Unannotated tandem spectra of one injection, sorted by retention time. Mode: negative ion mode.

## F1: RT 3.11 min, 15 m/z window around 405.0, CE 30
146.9600  100, 174.9549  74, 148.9557  54
120.9606  46, 276.9190  22, 220.9284  22
250.9206  20, 278.9153  19, 222.9251  18
118.9651  17, 136.9313  15, 248.9237  14
164.9267  9, 296.9508  8, 138.9268  8
99.0366  7, 294.8986  6, 232.4034  6

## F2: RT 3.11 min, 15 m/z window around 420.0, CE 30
146.9598  100, 174.9549  91, 148.9558  50
164.9261  18, 366.8818  17, 118.9648  17
120.9611  16, 130.9823  14, 304.9163  13
296.9527  12, 146.9865  11, 356.8966  11
166.9226  11, 220.9294  11, 394.8751  10
264.9025  10, 400.2715  10, 248.9228  9

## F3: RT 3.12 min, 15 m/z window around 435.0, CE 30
174.9550  100, 146.9599  89, 161.0235  50
382.8583  24, 126.9035  18, 410.8538  17
304.9139  15, 354.8651  14, 117.0332  14
264.9005  13, 118.9652  12, 400.8718  8
372.8720  7, 91.7621  7, 310.8740  7
434.8745  7, 400.8224  6, 236.9061  6

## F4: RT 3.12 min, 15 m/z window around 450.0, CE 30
174.9554  100, 146.9599  94, 118.9648  38
126.9029  24, 450.0380  21, 311.9609  20
316.9311  19, 164.4657  19, 269.8669  19
140.5360  19, 62.7067  18, 224.6205  18
147.6210  18, 102.0672  17, 168.2694  17
99.2063  17, 120.9205  16, 72.8475  16

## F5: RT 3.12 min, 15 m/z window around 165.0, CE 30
68.9943  100, 132.9804  2

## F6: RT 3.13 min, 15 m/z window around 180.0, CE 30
146.9599  100, 118.9649  59, 125.0957  12
174.9549  6, 154.9462  5, 147.9634  3
150.9523  3

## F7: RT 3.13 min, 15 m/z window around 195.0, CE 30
61.9870  100, 160.9758  82, 153.9128  80
121.0280  61, 144.0447  60, 168.9620  47
170.9359  45, 168.9485  44, 188.1003  40
150.9143  38, 126.0996  36, 150.9371  34
154.9459  34, 59.0123  33, 119.0492  30
183.0133  30, 182.0213  29, 57.0332  27

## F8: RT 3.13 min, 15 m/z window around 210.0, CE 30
180.9648  100, 144.0077  25, 182.9621  15
181.9654  14, 197.9913  13, 162.9545  13
204.0294  11, 152.9698  10, 167.1064  9
207.0112  9, 142.9233  9, 186.9135  8
93.0332  6, 146.9599  6, 208.9593  5
160.9342  5, 134.9590  5, 118.9644  5

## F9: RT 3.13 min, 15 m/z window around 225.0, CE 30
196.9427  100, 178.9319  32, 224.9380  14
198.9376  11, 94.9790  6, 109.0281  5
197.9433  5, 180.9279  5, 194.9037  5
170.9437  4, 225.0581  4, 152.9331  4
146.9605  4, 168.9474  4, 179.9321  3
93.0331  3, 150.9363  3, 194.9808  3

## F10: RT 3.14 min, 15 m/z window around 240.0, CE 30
196.9425  100, 210.9590  46, 146.9598  40
194.9273  27, 87.0073  20, 178.9320  19
79.9558  19, 174.9551  18, 168.9469  18
228.8705  15, 154.9463  14, 181.1582  14
57.0330  13, 68.9941  12, 118.9650  12
225.1484  12, 104.9834  11, 59.0125  11

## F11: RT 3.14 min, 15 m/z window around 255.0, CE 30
210.9036  100, 146.9599  94, 255.2326  71
118.9650  67, 238.8995  64, 174.9548  60
102.9873  56, 232.9458  55, 220.9285  50
149.0228  49, 212.8992  43, 120.9607  41
130.9825  39, 222.9242  36, 255.0673  32
204.9513  31, 148.9556  28, 147.0437  22

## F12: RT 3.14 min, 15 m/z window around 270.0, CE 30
146.9599  100, 174.9549  46, 118.9649  41
248.9233  20, 126.9035  15, 220.9285  14
147.0436  14, 243.0543  9, 136.9312  9
249.0077  8, 192.9331  8, 132.9801  6
120.9606  5, 130.9828  4, 138.9276  4
251.0225  4, 104.9833  4, 164.9261  4

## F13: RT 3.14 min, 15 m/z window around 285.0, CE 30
146.9599  100, 174.9550  65, 130.9823  33
118.9649  22, 120.9606  21, 132.9803  19
148.9557  18, 158.9775  14, 285.0402  11
109.0283  10, 220.9288  8, 160.9756  7
276.9185  7, 102.9874  7, 285.0801  7
283.2638  6, 252.9796  6, 248.9238  6

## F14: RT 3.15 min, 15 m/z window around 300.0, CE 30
146.9599  100, 174.9550  76, 118.9649  16
148.9553  5, 136.9309  5, 299.0955  4
120.9604  4, 183.0112  3, 164.9261  3
175.9585  3, 147.9633  2

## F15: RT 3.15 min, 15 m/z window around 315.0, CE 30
313.1118  100, 146.9601  90, 183.0106  63
174.9553  56, 313.1469  25, 264.9016  22
236.9058  21, 271.0967  20, 256.0747  19
150.9534  18, 314.1131  15, 178.9476  15
196.9417  14, 115.9276  14, 91.7615  14
122.0359  14, 180.9656  13, 118.9641  13

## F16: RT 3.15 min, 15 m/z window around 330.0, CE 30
68.9943  100, 166.9925  49, 146.9601  2

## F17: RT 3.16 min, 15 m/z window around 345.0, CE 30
146.9603  100, 121.0282  96, 310.9229  91
180.9649  88, 147.0437  78, 255.0290  69
220.9277  62, 266.9369  58, 315.0520  56
254.8716  55, 59.0124  48, 118.9645  47
283.0253  44, 260.1281  42, 294.6342  41
91.7547  39, 87.0064  39, 178.9341  36

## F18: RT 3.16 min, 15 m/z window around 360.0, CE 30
236.9048  100, 264.9002  98, 326.9004  77
146.9598  58, 196.9427  47, 280.8940  37
174.9551  33, 308.8910  30, 118.9649  27
254.9156  18, 293.1225  18, 148.9553  18
266.1715  17, 249.0052  17, 91.6882  16
197.5473  16, 180.9474  16, 59.0123  15

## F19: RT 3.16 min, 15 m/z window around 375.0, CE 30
161.0232  100, 146.9596  61, 126.9036  42
174.9550  33, 222.9245  23, 120.9607  22
147.0436  22, 118.9651  21, 250.9185  20
148.9561  20, 249.0077  18, 117.0333  18
236.9073  18, 91.7559  17, 326.9024  15
264.9006  13, 372.8253  13, 294.8977  12

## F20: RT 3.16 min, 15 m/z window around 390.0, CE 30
146.9597  100, 174.9545  62, 148.9558  32
264.1046  31, 164.9259  30, 232.9461  23
118.9646  23, 130.9824  22, 250.9200  20
204.9499  20, 91.7553  19, 330.8777  17
114.0550  16, 136.9308  15, 210.9042  15
238.8995  15, 147.0440  14, 102.9874  14

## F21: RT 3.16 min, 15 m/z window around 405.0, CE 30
146.9599  100, 174.9550  67, 148.9555  38
278.9150  28, 118.9648  23, 120.9607  22
277.0030  20, 276.9186  16, 147.0435  13
222.9253  13, 250.9200  10, 248.9244  9
131.0814  7, 91.7621  7, 280.9720  7
147.9638  6, 249.0072  6, 90.9702  6

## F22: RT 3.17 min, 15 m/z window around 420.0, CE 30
146.9599  100, 174.9549  90, 148.9557  30
164.9259  21, 296.9520  16, 118.9651  14
366.8813  14, 120.9606  13, 130.9825  12
264.9003  12, 132.9804  11, 394.8743  11
161.0234  10, 220.9290  10, 158.9769  9
304.9139  9, 68.9938  8, 337.4709  8

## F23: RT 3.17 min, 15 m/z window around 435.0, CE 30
146.9599  100, 174.9549  91, 161.0232  33
382.8584  22, 410.8537  18, 126.9037  15
304.9141  11, 264.9013  9, 280.8967  9
354.8642  8, 400.8725  8, 118.9649  8
236.9058  6, 310.8747  6, 372.8764  5
328.8893  4, 267.6788  4, 117.0329  4

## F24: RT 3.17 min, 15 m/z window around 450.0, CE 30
146.9601  100, 174.9552  74, 118.9651  34
419.6921  20, 292.4284  17, 61.9871  16
372.2777  16, 177.1940  15, 277.8134  15
113.5411  15, 119.2792  14, 168.0979  14
90.5576  14, 203.5611  14, 71.4704  13
163.7086  13, 88.0556  12, 81.9561  12

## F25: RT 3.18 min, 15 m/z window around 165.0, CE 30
68.9943  100

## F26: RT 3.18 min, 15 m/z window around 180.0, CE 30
146.9599  100, 118.9649  53, 125.0958  19
174.9548  6, 154.9461  5, 150.9529  3
147.9633  3, 97.0642  2

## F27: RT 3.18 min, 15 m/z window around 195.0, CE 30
153.9130  100, 168.9622  92, 160.9756  82
61.9869  82, 126.0994  81, 135.0442  51
168.9483  48, 188.1000  47, 144.0444  45
150.9374  39, 59.0123  39, 125.0961  37
178.9323  37, 155.1066  32, 119.0488  30
172.8844  30, 182.0208  29, 191.1061  28

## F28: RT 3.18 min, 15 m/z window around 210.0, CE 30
180.9649  100, 144.0077  40, 182.9616  20
181.9656  17, 152.9698  17, 197.9909  15
147.0441  15, 204.0292  14, 142.9233  13
162.9543  11, 186.9140  10, 161.0229  10
207.0115  9, 134.9593  8, 171.0186  8
188.9117  6, 93.0329  6, 208.9602  6

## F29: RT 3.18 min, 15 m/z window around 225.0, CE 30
196.9426  100, 178.9319  31, 219.1384  18
224.9379  15, 198.9378  11, 168.9480  6
152.9327  5, 204.1146  4, 180.9289  4
87.0073  4, 194.9037  4, 57.0331  4
170.9429  3, 197.9421  3, 220.1424  3
109.0283  3, 194.9812  3, 150.9371  3

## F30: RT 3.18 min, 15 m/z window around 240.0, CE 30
196.9423  100, 210.9585  52, 146.9599  36
87.0073  24, 178.9325  22, 194.9265  21
174.9549  20, 181.1591  20, 212.9373  20
225.1487  20, 204.9514  18, 118.9650  18
116.9273  16, 59.0124  15, 233.1540  15
192.9477  15, 138.9273  13, 102.9870  12

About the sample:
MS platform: Thermo Q Exactive Orbitrap
Method: negative ion mode, C18 reversed phase
Run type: standard
Material: small molecule standard mixes
This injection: pulldowngroup: standards; sample source: standards (STD); chromatography: Reversed phase; Thermo Hypersil GOLD aQ C18 (100 x 2.1mm,1.9um)
Data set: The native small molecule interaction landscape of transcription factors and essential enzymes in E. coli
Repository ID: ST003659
